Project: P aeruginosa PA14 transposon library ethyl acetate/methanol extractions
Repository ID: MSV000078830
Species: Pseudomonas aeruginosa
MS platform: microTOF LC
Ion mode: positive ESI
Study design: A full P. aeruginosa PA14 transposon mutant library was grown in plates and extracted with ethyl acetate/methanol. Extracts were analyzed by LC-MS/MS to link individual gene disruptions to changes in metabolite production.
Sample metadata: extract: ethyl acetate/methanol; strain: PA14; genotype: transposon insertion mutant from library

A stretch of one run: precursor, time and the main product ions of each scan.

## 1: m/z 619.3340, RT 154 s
mz,intensity
120.0820,14
147.1129,20
167.0791,18
201.1070,31
217.1329,66
218.1411,17
229.1019,37
244.1654,100
245.1363,35
341.1812,20
356.1266,18
376.1691,28
391.2312,33
619.3305,38

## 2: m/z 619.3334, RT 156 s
mz,intensity
104.0563,21
120.0828,17
147.1064,21
183.1449,17
195.0797,19
217.1370,40
229.1476,18
244.1667,100
245.1608,28
328.1701,19
365.2053,25
376.1674,51
377.1682,25
391.2307,18

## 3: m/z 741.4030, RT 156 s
mz,intensity
155.0809,39
183.1501,22
213.0912,20
217.1377,30
230.1156,100
245.1327,27
268.1701,19
302.1533,23
337.2187,47
365.2148,50
484.2895,55
512.2858,49
513.2859,23
741.3960,43

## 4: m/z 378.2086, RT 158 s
mz,intensity
70.0647,39
86.0978,23
157.0578,24
167.0821,100
184.1109,31
201.1194,17
203.0635,16
212.1125,16
229.1551,81
230.1584,18
239.1411,17
244.1701,15
309.1473,16
310.1560,15

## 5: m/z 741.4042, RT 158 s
mz,intensity
155.0845,21
183.1495,20
188.1442,11
217.1338,14
230.1149,100
252.1373,17
269.1591,10
302.1477,11
337.2238,19
365.2169,35
484.2883,37
512.2836,28
513.2816,18
594.3301,17

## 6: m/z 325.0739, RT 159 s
mz,intensity
70.0498,12
146.0291,19
147.0334,11
163.0248,11
171.0464,12
172.0434,63
173.0406,13
180.0500,14
181.0462,17
190.0334,100
191.0379,15
191.1051,11
194.0861,14
229.1516,11

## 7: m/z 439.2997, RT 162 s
mz,intensity
70.0646,7
86.0957,9
98.0600,2
116.0728,12
167.1568,2
183.1514,88
184.1535,9
211.1470,100
212.1484,9
229.1570,18
230.1587,3
255.1731,2
324.2290,5
326.2087,13

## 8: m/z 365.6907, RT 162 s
mz,intensity
70.0674,10
120.0853,12
122.0656,10
147.1122,42
167.0817,80
195.0862,14
217.1380,48
218.1349,13
226.1553,27
244.1663,100
245.1654,20
263.1421,14
298.0829,11
318.1638,10

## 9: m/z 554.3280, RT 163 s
mz,intensity
70.0640,12
114.0922,11
183.1552,16
211.1471,13
229.1559,80
247.1091,13
263.1387,19
326.2051,100
327.2120,26
344.1843,11
360.1941,13
439.1932,18
456.7149,12
552.2765,28

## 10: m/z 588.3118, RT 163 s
mz,intensity
120.0833,16
199.1084,56
217.1358,43
227.1040,77
228.1114,14
229.1221,22
245.1287,36
247.1286,14
326.1803,14
344.1805,100
345.1840,31
374.1764,16
439.2893,18
491.2385,27

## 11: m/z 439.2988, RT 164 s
mz,intensity
70.0644,12
86.0956,9
98.0585,4
116.0715,14
126.0554,4
183.1502,100
184.1519,9
211.1455,96
212.1482,15
229.1556,40
230.1591,3
324.2288,5
325.2301,2
326.2089,13

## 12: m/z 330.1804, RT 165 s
mz,intensity
70.0633,18
84.0447,21
120.0790,41
137.0679,19
141.1023,40
151.0878,29
152.0944,29
169.0985,100
170.0947,26
181.0978,18
217.1347,99
245.1311,24
270.1620,34
298.1526,33

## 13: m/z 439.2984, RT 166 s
mz,intensity
70.0625,11
86.0948,9
116.0702,16
126.0560,3
183.1498,100
184.1555,6
211.1454,94
212.1490,11
213.1438,4
229.1558,37
230.1558,6
324.2314,8
326.2037,27
327.2116,5

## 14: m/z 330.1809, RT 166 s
mz,intensity
70.0647,48
84.0446,22
102.0563,18
118.0830,28
120.0830,49
141.1030,28
169.0959,100
183.1124,25
199.1118,32
217.1359,57
227.1018,18
245.1267,18
270.1640,34
298.1580,69

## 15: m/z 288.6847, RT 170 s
mz,intensity
81.0451,9
83.0643,9
93.1304,9
95.0595,10
109.9703,8
110.0718,100
111.0737,12
117.0730,8
178.1372,54
179.1303,13
200.0993,10
223.1572,38
232.8621,9
251.1497,11

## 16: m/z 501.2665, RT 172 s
mz,intensity
155.0825,30
183.1503,37
204.1375,17
213.0887,43
217.1387,22
230.1155,100
231.1174,19
233.1315,41
240.1684,17
252.1346,23
261.1228,25
337.2234,37
365.2209,17
408.1870,20

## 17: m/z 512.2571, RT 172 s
mz,intensity
120.0774,35
136.0786,91
155.0794,40
217.1317,100
218.1404,26
233.1343,28
261.1259,21
359.2063,32
402.1803,26
430.2328,23
501.2891,21
502.2637,35
503.2784,22
506.2677,22

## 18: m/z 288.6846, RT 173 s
mz,intensity
70.0685,5
83.0594,8
86.0973,9
95.0597,5
110.0724,100
111.0762,5
116.0699,21
178.1363,30
206.1292,10
223.1552,44
224.1647,10
234.1255,4
251.1557,10
270.1927,4

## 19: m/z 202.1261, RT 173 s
mz,intensity
131.0758,10
144.0580,7
147.1034,12
158.0534,9
159.0704,100
160.0739,27
161.0788,13
168.0800,10
172.0804,17
175.0900,7
176.0813,8
187.1001,11
189.0845,8
202.1221,75

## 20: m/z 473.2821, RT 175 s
mz,intensity
70.0659,12
86.0965,8
120.0855,8
169.1807,8
183.1421,22
199.1325,7
217.1324,52
218.1366,12
229.1560,100
230.1526,15
245.1361,16
246.0648,9
308.0142,7
393.7092,7

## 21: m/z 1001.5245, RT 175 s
mz,intensity
155.0809,23
229.1595,30
230.1174,87
240.1751,23
245.1270,25
252.1397,43
337.2263,100
338.2209,27
365.2187,61
366.2263,37
594.3319,74
595.3330,28
596.3323,24
1001.5203,46

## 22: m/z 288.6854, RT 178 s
mz,intensity
70.0642,10
86.0961,4
93.0456,5
95.0594,3
110.0720,100
111.0745,10
116.0717,11
178.1356,34
179.1416,4
183.1535,3
206.1313,3
223.1576,37
224.1599,4
251.1499,15

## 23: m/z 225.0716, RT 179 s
mz,intensity
121.0510,4
151.0406,4
152.0486,14
167.1139,4
170.0626,11
171.0508,5
179.0617,100
180.0650,21
181.0762,4
197.0811,5
198.0667,6
199.0906,4
207.0577,43
208.0589,9

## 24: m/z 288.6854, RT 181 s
mz,intensity
70.0651,7
86.0955,4
95.0556,5
110.0712,100
111.0734,4
116.0711,9
122.0701,4
141.0969,4
178.1353,52
206.1310,8
223.1550,42
224.1556,9
251.1483,11
252.1544,4

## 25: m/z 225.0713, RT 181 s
mz,intensity
102.0312,4
152.0467,10
153.0465,9
171.0579,4
178.0315,6
179.0612,100
180.0576,18
181.0806,4
197.0703,16
206.0761,4
207.0645,11
208.0556,13
225.0677,17

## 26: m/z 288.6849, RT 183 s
mz,intensity
70.0625,9
87.0928,7
110.0716,100
116.0717,23
119.0607,7
138.0622,8
153.1080,8
178.1362,39
179.1371,16
181.1320,7
223.1556,58
230.0692,7
234.1234,10
251.1557,19

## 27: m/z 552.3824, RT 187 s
mz,intensity
70.0659,9
86.1008,3
183.1492,33
211.1441,68
212.1486,12
229.1561,100
230.1580,7
306.2204,6
324.2305,10
325.2305,5
342.2467,5
421.2724,3
439.2873,5
440.2854,3

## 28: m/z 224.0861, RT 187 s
mz,intensity
146.0764,2
151.0406,3
152.0495,9
153.0513,3
170.0601,2
178.0333,3
179.0604,100
180.0638,13
181.0780,9
196.0860,6
197.0734,9
207.0549,27
208.0601,9
209.0603,2

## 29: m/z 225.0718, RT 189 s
mz,intensity
152.0529,15
153.0483,7
154.0716,6
170.0602,9
171.0591,6
178.0314,10
179.0619,100
180.0647,11
180.1382,7
181.0706,6
196.0843,7
197.0722,13
207.0560,46
208.0572,8

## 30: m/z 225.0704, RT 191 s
mz,intensity
102.0312,5
120.0434,10
152.0512,11
153.0528,8
159.0643,8
160.0707,6
167.0894,7
171.0592,7
178.0295,13
179.0614,100
180.0251,6
197.0723,21
207.0578,20
225.0691,21

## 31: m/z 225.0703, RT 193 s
mz,intensity
120.0471,11
125.0600,5
129.0545,5
152.0553,9
171.0508,7
178.0323,23
179.0612,100
180.0705,31
181.0747,9
196.0981,6
197.0753,11
207.0526,21
209.0605,4
217.9827,5

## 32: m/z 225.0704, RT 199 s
mz,intensity
119.0328,4
120.0458,5
128.0572,3
130.0374,3
152.0555,5
153.0505,4
170.0562,5
178.0226,3
179.0601,100
180.0627,23
194.0327,3
197.0721,5
207.0566,28
208.0630,13

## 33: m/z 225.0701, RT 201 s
mz,intensity
120.0503,2
152.0519,10
153.0470,4
170.0603,2
171.0562,2
178.0314,5
179.0599,100
180.0670,19
181.0766,4
197.0718,9
207.0571,57
208.0612,4
225.0677,7

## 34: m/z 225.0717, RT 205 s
mz,intensity
152.0499,9
153.0454,5
171.0581,5
179.0609,100
180.0637,11
197.0698,7
207.0567,34
208.0577,7

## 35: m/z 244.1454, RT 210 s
mz,intensity
130.0645,27
144.0498,38
146.0611,23
148.0786,22
154.0637,19
158.0617,47
159.0679,100
162.0493,19
163.9648,25
172.0767,71
175.0587,72
184.0738,28
196.0624,17
216.0986,18

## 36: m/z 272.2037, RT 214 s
mz,intensity
129.0692,10
159.0691,48
160.0673,17
169.0728,9
172.0789,38
173.0769,15
175.0590,8
183.0589,7
184.0770,41
185.0804,25
188.0775,10
200.0995,9
270.1880,43
272.2020,100

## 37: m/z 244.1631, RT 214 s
mz,intensity
117.0524,11
154.0612,10
158.0650,17
159.0705,100
160.0786,30
172.0766,27
183.0700,17
184.0771,70
185.0860,10
202.0830,10
212.1132,15
213.1076,14
226.1226,20
242.1501,10

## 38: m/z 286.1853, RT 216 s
mz,intensity
159.0670,81
162.0548,27
172.0744,34
175.0593,73
184.0755,46
186.0924,100
188.0708,30
198.0959,49
199.0930,36
230.9598,22
268.1695,31
270.1821,47
271.1851,23
286.1822,82

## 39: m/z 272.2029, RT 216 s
mz,intensity
93.0444,7
117.0731,9
123.0157,6
145.1077,6
159.0689,45
172.0762,31
173.0828,7
175.0576,14
184.0770,56
185.0834,9
186.0610,7
187.0997,8
270.1860,31
272.1993,100

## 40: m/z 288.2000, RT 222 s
mz,intensity
146.0634,21
158.0608,25
159.0707,57
160.0662,11
172.0771,27
174.0565,17
175.0695,20
183.0705,12
184.0759,26
198.0880,16
270.1872,40
271.1800,16
286.1827,71
288.1966,100

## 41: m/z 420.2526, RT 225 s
mz,intensity
70.0656,16
173.9722,14
187.9720,13
191.0607,13
228.9679,13
242.9678,20
264.1143,15
289.0094,100
290.0110,16
293.0056,17
306.0360,11
307.0191,51
324.2173,11
333.9913,13

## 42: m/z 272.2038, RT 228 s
mz,intensity
134.9863,4
159.0674,54
160.0705,4
172.0805,13
173.0882,8
175.0636,7
184.0736,28
185.0842,16
186.0871,8
187.0906,4
198.0908,5
200.0956,5
270.1848,46
272.2006,100

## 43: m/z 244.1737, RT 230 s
mz,intensity
130.0848,3
158.0639,3
159.0688,39
160.0725,12
172.0775,16
173.0784,5
174.0818,3
175.0651,10
184.0807,5
185.0845,5
186.0825,6
199.1626,3
242.1524,10
244.1711,100

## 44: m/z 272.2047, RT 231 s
mz,intensity
146.0582,4
159.0692,43
160.0748,4
172.0746,17
175.0672,15
178.0516,5
184.0761,30
185.0826,24
186.0846,7
188.0713,5
198.0896,6
199.0966,6
270.1863,40
272.2022,100

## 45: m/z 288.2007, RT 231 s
mz,intensity
158.0615,7
159.0679,58
160.0700,16
168.0794,6
172.0784,13
175.0647,19
184.0735,18
186.0626,9
188.0733,10
198.0973,19
270.1866,100
271.1829,16
286.1798,46
288.1986,70

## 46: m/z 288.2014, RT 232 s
mz,intensity
159.0686,36
160.0771,13
162.0552,6
172.0785,22
175.0618,10
184.0756,14
185.0816,4
186.0861,11
188.0731,5
198.0935,7
199.0953,5
270.1866,100
271.1886,12
286.1787,24

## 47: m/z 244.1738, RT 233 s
mz,intensity
146.0535,3
159.0696,37
160.0670,3
162.0607,2
172.0761,15
173.0826,5
175.0656,7
184.0764,4
185.0823,3
186.0560,5
188.0712,7
198.0848,2
242.1586,6
244.1710,100

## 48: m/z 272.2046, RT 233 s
mz,intensity
120.0456,7
156.0799,7
158.0610,18
159.0692,80
160.0789,18
168.0868,20
172.0731,50
183.0727,10
184.0742,73
185.0811,50
186.0892,9
188.0710,12
198.0907,13
270.1838,100

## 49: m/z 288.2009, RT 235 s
mz,intensity
159.0686,36
172.0762,19
174.0578,9
175.0634,23
183.0672,12
184.0769,22
185.0870,11
186.0555,20
198.0888,15
199.0964,9
270.1843,11
271.1851,13
286.1829,48
288.1974,100

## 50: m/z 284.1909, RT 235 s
mz,intensity
146.0536,69
158.0659,55
159.0678,24
162.0589,31
172.0764,34
176.0712,24
183.0629,27
184.0728,42
185.0851,18
186.0571,79
198.0897,100
202.0841,33
212.1039,43
227.1302,19

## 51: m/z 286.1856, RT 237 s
mz,intensity
130.0691,24
146.0645,30
158.0592,46
159.0687,100
162.0566,25
172.0765,44
175.0634,65
176.0763,24
183.0711,59
184.0787,42
186.0631,38
188.0694,24
198.0930,96
199.0914,27

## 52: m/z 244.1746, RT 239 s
mz,intensity
120.0434,1
130.0645,1
146.0562,1
158.0587,2
159.0687,44
160.0730,8
172.0754,17
173.0806,4
174.0868,1
184.0760,2
185.0806,1
186.0670,1
242.1546,1
244.1713,100

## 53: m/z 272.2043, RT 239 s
mz,intensity
145.0538,2
158.0605,3
159.0677,24
160.0732,5
168.0780,2
172.0744,11
173.0821,8
184.0770,30
185.0841,13
186.0889,6
198.0961,3
229.1669,2
270.1863,29
272.2018,100

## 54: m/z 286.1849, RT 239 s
mz,intensity
130.0628,22
146.0578,28
159.0686,100
160.0768,23
162.0562,43
172.0760,71
175.0641,47
183.0699,27
184.0754,83
185.0865,26
186.0697,35
198.0919,96
200.0769,21
284.2029,17

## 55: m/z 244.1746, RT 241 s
mz,intensity
143.0725,2
144.0483,2
159.0697,38
160.0716,9
172.0761,21
173.0866,7
175.0566,3
186.0570,5
187.0649,3
200.0726,3
201.0746,2
202.0972,2
242.1582,2
244.1709,100

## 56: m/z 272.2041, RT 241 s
mz,intensity
158.0621,3
159.0693,29
160.0726,6
168.0777,3
172.0749,14
173.0828,6
175.0630,6
184.0760,28
185.0813,17
186.0866,6
198.0957,4
199.0937,2
270.1869,51
272.2019,100

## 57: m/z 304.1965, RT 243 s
mz,intensity
158.0611,9
159.0671,25
162.0561,10
171.0760,5
172.0695,5
175.0666,8
176.0717,17
184.0812,7
197.0814,5
198.0932,7
202.0789,7
286.1822,100
287.1838,35
304.1951,12

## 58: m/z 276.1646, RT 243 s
mz,intensity
147.0664,15
160.0501,6
162.0573,6
174.0533,7
175.0646,47
176.0640,15
178.0501,20
179.0536,10
187.0909,8
189.0810,20
258.1514,9
273.1986,25
274.1856,100
276.1624,32

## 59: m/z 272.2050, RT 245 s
mz,intensity
145.0562,3
159.0676,36
160.0702,7
168.0876,2
172.0770,20
173.0800,3
175.0652,3
184.0773,23
185.0824,14
186.0909,7
198.0942,2
199.0962,2
270.1854,33
272.2025,100

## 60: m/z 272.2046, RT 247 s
mz,intensity
145.0602,2
159.0704,35
160.0730,4
168.0807,4
172.0760,23
173.0842,7
175.0682,5
184.0760,37
185.0830,15
186.0900,5
198.0936,4
199.0966,2
270.1868,34
272.2017,100

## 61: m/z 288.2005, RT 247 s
mz,intensity
146.0583,5
158.0593,5
159.0676,34
160.0744,8
162.0560,7
172.0751,9
175.0625,17
176.0706,5
184.0738,17
186.0899,14
198.0905,13
270.1894,5
286.1810,37
288.1962,100

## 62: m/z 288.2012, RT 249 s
mz,intensity
146.0605,23
159.0689,60
160.0748,32
162.0592,27
172.0775,25
175.0643,59
176.0684,25
184.0771,67
185.0832,24
186.0630,27
188.0685,47
189.0763,21
198.0915,37
286.1819,100

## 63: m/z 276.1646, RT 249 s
mz,intensity
93.0506,4
159.0684,24
160.0703,4
162.0551,10
172.0919,5
175.0619,59
178.0555,10
186.0960,12
188.0721,18
189.0754,5
199.0910,5
273.2041,22
274.1824,100
276.1640,10

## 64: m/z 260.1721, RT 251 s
mz,intensity
146.0612,9
147.0692,8
174.0575,1
175.0652,51
176.0686,5
186.0588,1
188.0724,8
189.0776,3
260.1689,100

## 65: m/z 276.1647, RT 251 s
mz,intensity
146.0619,8
147.0773,6
158.0612,7
159.0710,32
160.0726,10
162.0609,10
172.0754,8
174.0822,10
175.0635,46
188.0725,14
202.0791,7
273.2056,29
274.1826,100
276.1627,21

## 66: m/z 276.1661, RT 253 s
mz,intensity
146.0586,9
147.0712,11
148.0712,8
159.0690,19
160.0710,23
162.0593,17
172.0781,8
174.0823,9
175.0627,82
176.0732,9
189.0827,11
273.1990,18
274.1817,100
276.1688,15

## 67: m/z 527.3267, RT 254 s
mz,intensity
172.0781,5
176.1319,6
186.0899,6
211.1275,18
260.1678,8
268.1708,7
270.1894,100
271.1932,11
272.2009,31
302.1692,5
323.2667,5
381.2631,16
419.1752,5
510.2765,6

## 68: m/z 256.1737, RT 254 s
mz,intensity
147.0682,12
159.0706,30
162.0610,11
172.0800,13
175.0646,80
184.0747,11
185.0778,13
186.0571,100
188.0679,25
200.0723,16
201.0798,11
202.0882,11
252.9492,14
256.1712,15

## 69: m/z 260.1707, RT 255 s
mz,intensity
133.0527,1
146.0615,11
147.0681,11
175.0647,60
176.0675,8
186.0570,4
188.0717,13
189.0788,3
258.1726,2
260.1672,100

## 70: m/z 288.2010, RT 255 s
mz,intensity
130.0639,11
158.0622,37
159.0690,59
160.0710,14
162.0555,23
172.0751,26
175.0636,45
176.0673,12
183.0707,18
184.0760,43
188.0733,19
198.0907,36
199.0963,10
286.1817,100

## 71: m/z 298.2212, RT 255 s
mz,intensity
158.0532,14
159.0713,56
160.0744,18
172.0724,100
173.0873,10
175.0676,9
183.0690,13
184.0826,12
196.0807,16
198.1064,12
210.0876,17
212.1133,24
214.0766,12
296.1995,23

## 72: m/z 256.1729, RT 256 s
mz,intensity
130.0661,8
146.0571,16
159.0702,23
172.0750,18
174.0561,19
175.0641,50
184.0744,49
185.0845,20
186.0580,100
188.0710,14
192.0671,7
200.1063,7
202.0833,16
256.1703,47

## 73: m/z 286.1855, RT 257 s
mz,intensity
158.0621,14
159.0685,51
162.0569,20
172.0780,18
175.0636,42
176.0684,17
183.0702,26
184.0763,53
185.0854,14
188.0712,22
198.0927,59
199.0952,10
284.2058,12
286.1829,100

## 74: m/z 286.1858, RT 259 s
mz,intensity
146.0598,9
158.0603,12
159.0694,41
162.0570,13
172.0768,15
175.0637,23
183.0683,9
184.0770,37
185.0840,10
186.0630,24
188.0721,12
198.0933,48
199.0963,10
286.1818,100

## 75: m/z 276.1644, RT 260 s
mz,intensity
146.0591,13
147.0698,9
159.0689,11
160.0723,13
173.0814,9
175.0649,61
176.0705,12
186.0939,12
188.0684,10
189.0790,7
202.0864,8
273.2060,36
274.1838,100
276.1656,19

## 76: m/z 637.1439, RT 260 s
mz,intensity
259.1568,17
260.1651,100
261.1616,13
276.9313,18
286.1771,14
294.9424,15
295.9449,17
298.9320,14
320.9908,12
333.9962,20
334.9924,13
536.0837,49
537.1005,15
538.0807,18

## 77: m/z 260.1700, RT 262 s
mz,intensity
146.0606,7
147.0674,10
148.0743,1
174.0579,1
175.0638,37
176.0685,7
186.0547,17
187.0542,2
188.0721,8
189.0756,3
200.0733,2
202.0908,2
258.1485,11
260.1664,100

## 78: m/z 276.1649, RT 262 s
mz,intensity
146.0588,8
147.0693,11
159.0700,15
160.0729,10
162.0544,8
172.0768,9
175.0635,64
176.0653,13
186.0895,9
188.0708,9
189.0743,8
273.2032,27
274.1842,100
276.1642,20

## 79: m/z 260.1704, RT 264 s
mz,intensity
146.0611,12
147.0676,11
148.0715,2
174.0550,2
175.0634,51
176.0672,5
186.0561,24
187.0610,6
188.0719,14
189.0776,3
190.0856,2
201.0766,2
258.1510,8
260.1671,100

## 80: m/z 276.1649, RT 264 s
mz,intensity
147.0681,11
158.0574,5
159.0686,14
160.0703,6
162.0562,8
172.0775,11
175.0630,52
176.0682,8
186.0896,9
188.0714,10
202.0854,6
273.2067,37
274.1826,100
276.1620,11

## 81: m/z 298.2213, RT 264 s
mz,intensity
67.0526,14
144.0424,13
159.0679,100
160.0725,21
171.0761,12
172.0789,48
173.0845,23
174.0642,15
197.0815,10
198.0967,23
215.1130,11
216.1051,11
229.8956,11
296.2045,33

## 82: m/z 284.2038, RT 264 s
mz,intensity
158.0591,33
159.0688,73
160.0743,18
172.0763,40
175.0625,28
183.0708,40
184.0762,100
185.0813,25
186.0597,38
198.0911,94
199.0973,16
212.1045,21
240.1379,17
284.2004,40

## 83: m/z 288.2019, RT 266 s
mz,intensity
146.0597,6
158.0615,7
159.0690,27
160.0711,8
162.0551,10
172.0774,13
175.0627,16
184.0769,15
185.0822,6
186.0822,9
188.0703,6
198.0910,13
286.1815,29
288.1979,100

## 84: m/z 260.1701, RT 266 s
mz,intensity
130.0671,3
146.0594,11
147.0672,9
162.0522,2
175.0627,40
176.0693,9
186.0566,21
187.0603,3
188.0718,9
189.0761,2
200.0732,3
202.0864,3
258.1493,13
260.1664,100

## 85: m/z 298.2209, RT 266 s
mz,intensity
143.0724,5
158.0606,8
159.0658,36
160.0732,6
172.0762,49
173.0855,10
183.0694,6
184.0677,5
186.0955,3
198.0976,5
199.0939,4
210.0941,5
296.2017,20
298.2181,100

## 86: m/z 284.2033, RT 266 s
mz,intensity
146.0595,28
158.0591,20
159.0673,52
172.0751,28
174.0574,20
175.0638,33
183.0690,27
184.0758,100
185.0838,28
186.0596,34
198.0908,77
199.0992,19
212.1063,33
240.1396,20

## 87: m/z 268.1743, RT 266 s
mz,intensity
159.0682,27
160.0717,3
168.0819,11
172.0768,17
173.0830,4
183.0662,2
184.0767,100
185.0846,49
186.0901,11
198.0907,6
199.1003,3

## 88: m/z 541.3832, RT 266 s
mz,intensity
185.0866,2
186.0896,2
270.1858,100
271.1908,13
272.2013,90
273.2053,19
274.1853,3
286.1835,2
371.2846,2
397.8550,3
470.2311,2

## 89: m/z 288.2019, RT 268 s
mz,intensity
158.0603,8
159.0694,31
160.0723,5
162.0562,6
172.0759,10
175.0637,16
176.0697,4
183.0686,4
184.0757,6
186.0816,11
188.0726,6
198.0916,8
286.1818,19
288.1978,100

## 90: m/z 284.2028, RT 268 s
mz,intensity
146.0594,31
158.0611,24
159.0684,69
162.0539,44
172.0741,23
175.0635,49
176.0700,22
183.0694,66
184.0750,65
185.0866,27
186.0600,78
198.0926,100
212.1062,37
284.2000,29

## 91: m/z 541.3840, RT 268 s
mz,intensity
159.0707,2
270.1851,100
271.1877,22
272.1998,45
273.2041,4
274.1992,4
